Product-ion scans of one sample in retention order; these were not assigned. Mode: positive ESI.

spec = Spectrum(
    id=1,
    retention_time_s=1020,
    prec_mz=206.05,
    mz=[146.982, 149.023, 164.921, 116.053, 86.097, 166.918, 150.027, 94.012, 154.120],
    intensity=[999, 424, 366, 276, 135, 62, 49, 39, 34]
)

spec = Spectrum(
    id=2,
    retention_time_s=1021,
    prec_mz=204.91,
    mz=[164.921, 149.024, 146.982, 57.071, 204.913, 116.053, 62.983, 86.097, 88.088],
    intensity=[999, 576, 224, 111, 94, 45, 38, 38, 31]
)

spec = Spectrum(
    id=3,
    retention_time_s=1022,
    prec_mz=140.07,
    mz=[140.069, 74.097, 98.976, 116.986, 134.997, 56.966, 114.090, 103.984],
    intensity=[999, 597, 399, 321, 212, 36, 26, 20]
)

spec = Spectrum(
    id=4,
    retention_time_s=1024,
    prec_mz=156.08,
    mz=[110.072, 156.077, 95.061],
    intensity=[999, 194, 56]
)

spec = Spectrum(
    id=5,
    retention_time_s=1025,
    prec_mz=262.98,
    mz=[104.993, 164.921, 142.939, 180.895, 138.884, 83.894],
    intensity=[999, 539, 305, 92, 50, 46]
)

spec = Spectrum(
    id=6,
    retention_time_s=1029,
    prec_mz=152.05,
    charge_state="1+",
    mz=[152.048, 59.074, 58.066, 142.859, 145.844, 82.949],
    intensity=[999, 359, 220, 35, 29, 28]
)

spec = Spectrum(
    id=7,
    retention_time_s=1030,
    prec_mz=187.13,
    mz=[88.022, 104.993, 187.127, 83.086, 130.939],
    intensity=[999, 948, 499, 198, 33]
)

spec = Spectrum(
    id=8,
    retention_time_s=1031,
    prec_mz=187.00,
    mz=[88.022, 104.993, 83.087],
    intensity=[999, 898, 179]
)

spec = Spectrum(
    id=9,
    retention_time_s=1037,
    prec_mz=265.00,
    mz=[241.988, 265.004, 223.978, 256.003, 196.967, 158.094, 64.884],
    intensity=[999, 881, 311, 287, 46, 36, 32]
)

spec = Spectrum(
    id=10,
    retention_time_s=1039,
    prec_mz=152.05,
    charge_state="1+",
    mz=[152.048, 59.074, 58.066, 136.084],
    intensity=[999, 247, 246, 21]
)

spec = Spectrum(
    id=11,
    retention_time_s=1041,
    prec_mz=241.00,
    mz=[213.993, 232.005, 66.939, 72.094],
    intensity=[999, 287, 239, 215]
)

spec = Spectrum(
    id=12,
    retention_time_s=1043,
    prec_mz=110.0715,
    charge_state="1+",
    mz=[110.072, 83.061, 93.045, 69.071, 82.053, 56.050, 67.055, 82.048],
    intensity=[999, 561, 322, 146, 46, 37, 32, 29]
)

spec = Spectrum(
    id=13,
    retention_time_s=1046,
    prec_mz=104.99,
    mz=[60.082, 58.066, 70.066],
    intensity=[999, 660, 196]
)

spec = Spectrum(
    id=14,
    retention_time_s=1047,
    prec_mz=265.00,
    mz=[241.988, 265.004, 223.977, 256.003, 133.097],
    intensity=[999, 785, 380, 256, 43]
)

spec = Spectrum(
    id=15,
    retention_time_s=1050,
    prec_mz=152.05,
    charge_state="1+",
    mz=[152.048, 59.074, 58.066, 116.184, 109.297, 56.358, 102.428, 58.657, 56.643],
    intensity=[999, 322, 289, 37, 23, 22, 22, 21, 16]
)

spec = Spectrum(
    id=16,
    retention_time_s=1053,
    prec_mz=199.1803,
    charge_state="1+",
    mz=[74.097, 199.181, 100.076, 69.071, 111.117, 175.985, 83.086],
    intensity=[999, 332, 263, 142, 109, 45, 30]
)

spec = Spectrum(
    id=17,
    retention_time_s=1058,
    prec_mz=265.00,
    mz=[241.988, 265.004, 223.977, 256.003, 214.104, 76.923, 142.916, 53.032],
    intensity=[999, 838, 375, 280, 39, 38, 34, 31]
)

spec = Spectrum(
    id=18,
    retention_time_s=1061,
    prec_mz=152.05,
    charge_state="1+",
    mz=[152.048, 59.074, 58.066, 125.015, 60.038, 126.984, 68.078],
    intensity=[999, 327, 260, 23, 21, 20, 19]
)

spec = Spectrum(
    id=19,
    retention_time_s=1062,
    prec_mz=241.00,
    mz=[213.993, 232.004, 223.977, 134.976, 185.201, 121.945, 54.085],
    intensity=[999, 444, 387, 197, 193, 166, 138]
)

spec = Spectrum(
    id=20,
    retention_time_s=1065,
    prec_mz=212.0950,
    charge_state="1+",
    mz=[212.096, 88.077, 90.092, 187.065],
    intensity=[999, 154, 141, 37]
)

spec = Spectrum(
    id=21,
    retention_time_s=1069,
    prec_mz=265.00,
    mz=[241.988, 223.977, 256.004],
    intensity=[999, 388, 238]
)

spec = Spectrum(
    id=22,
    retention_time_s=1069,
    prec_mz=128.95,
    mz=[128.954, 62.983, 84.082, 84.045],
    intensity=[999, 237, 58, 37]
)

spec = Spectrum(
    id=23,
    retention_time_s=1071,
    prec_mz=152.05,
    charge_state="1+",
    mz=[152.048, 58.066, 59.074, 76.939],
    intensity=[999, 262, 253, 17]
)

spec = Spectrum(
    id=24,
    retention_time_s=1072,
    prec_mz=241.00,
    mz=[213.993, 62.983, 232.004, 105.856, 112.961, 90.980, 62.892],
    intensity=[999, 407, 389, 219, 213, 201, 188]
)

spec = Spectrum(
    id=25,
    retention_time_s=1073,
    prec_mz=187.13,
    mz=[88.022, 187.127, 83.086, 104.993],
    intensity=[999, 549, 141, 42]
)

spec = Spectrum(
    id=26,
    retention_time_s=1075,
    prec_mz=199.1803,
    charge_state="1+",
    mz=[74.097, 100.076, 199.181, 111.117, 69.071],
    intensity=[999, 313, 289, 118, 82]
)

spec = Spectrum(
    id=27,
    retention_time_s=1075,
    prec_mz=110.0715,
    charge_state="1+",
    mz=[110.072, 83.061, 93.046, 69.071, 56.051],
    intensity=[999, 554, 321, 135, 42]
)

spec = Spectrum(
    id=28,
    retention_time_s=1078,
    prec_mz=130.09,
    mz=[84.082, 130.087, 84.045, 86.007, 82.972],
    intensity=[999, 323, 180, 37, 30]
)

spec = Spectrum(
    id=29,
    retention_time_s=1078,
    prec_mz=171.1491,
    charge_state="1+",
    mz=[89.072, 171.150, 72.045, 83.086],
    intensity=[999, 939, 424, 102]
)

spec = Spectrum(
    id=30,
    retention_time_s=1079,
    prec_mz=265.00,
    mz=[241.988, 265.004, 256.003, 223.977],
    intensity=[999, 767, 304, 294]
)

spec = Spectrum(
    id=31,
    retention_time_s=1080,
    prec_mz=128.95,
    mz=[128.954, 62.983, 84.082, 55.908],
    intensity=[999, 393, 279, 30]
)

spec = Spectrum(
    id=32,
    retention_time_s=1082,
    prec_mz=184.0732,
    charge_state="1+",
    mz=[184.074, 86.097, 125.000, 60.082],
    intensity=[999, 511, 257, 142]
)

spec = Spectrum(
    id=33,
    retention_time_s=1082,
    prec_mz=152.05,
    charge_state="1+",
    mz=[152.048, 59.074, 58.066, 102.065, 89.115],
    intensity=[999, 332, 293, 20, 20]
)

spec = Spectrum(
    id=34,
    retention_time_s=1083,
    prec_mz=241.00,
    mz=[213.993, 232.004, 62.983, 198.927, 200.189, 163.985, 148.827, 68.883, 60.045],
    intensity=[999, 925, 249, 225, 219, 182, 174, 159, 145]
)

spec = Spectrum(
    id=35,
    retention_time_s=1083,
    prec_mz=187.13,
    mz=[88.022, 187.127, 83.086, 142.069, 104.993],
    intensity=[999, 525, 163, 33, 33]
)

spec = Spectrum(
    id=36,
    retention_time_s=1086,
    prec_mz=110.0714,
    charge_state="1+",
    mz=[110.072, 83.061, 93.045, 69.071, 55.055, 56.051, 77.001, 82.053, 81.070],
    intensity=[999, 622, 304, 179, 53, 37, 29, 29, 29]
)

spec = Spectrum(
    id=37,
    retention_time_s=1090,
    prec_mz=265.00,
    mz=[241.988, 265.004, 223.978, 256.003],
    intensity=[999, 669, 364, 303]
)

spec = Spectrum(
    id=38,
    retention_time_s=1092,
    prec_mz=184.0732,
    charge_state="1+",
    mz=[184.074, 86.097, 125.000, 60.082],
    intensity=[999, 583, 234, 125]
)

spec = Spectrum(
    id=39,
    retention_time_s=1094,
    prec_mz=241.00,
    mz=[213.992, 232.003, 223.978, 159.018, 127.157, 139.080],
    intensity=[999, 838, 333, 240, 203, 182]
)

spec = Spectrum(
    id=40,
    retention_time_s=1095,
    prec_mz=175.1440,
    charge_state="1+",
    mz=[130.087, 84.082, 175.145, 130.123, 98.985, 131.090, 70.066],
    intensity=[999, 926, 583, 159, 93, 45, 43]
)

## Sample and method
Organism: Geodermatophilaceae_bacterium
Instrument: Q Exactive
Study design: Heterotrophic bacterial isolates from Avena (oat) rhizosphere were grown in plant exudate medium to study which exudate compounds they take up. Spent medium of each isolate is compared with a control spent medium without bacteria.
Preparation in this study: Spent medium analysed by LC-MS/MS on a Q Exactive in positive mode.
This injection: material: spent medium; method: Q Exactive, positive mode, LC-MS/MS; strain: URHA0031; treatment: bacterial isolate incubation in plant exudates
Title: Avena isolates exudates uptake
Keywords: Avena, isolates, exudates, uptake
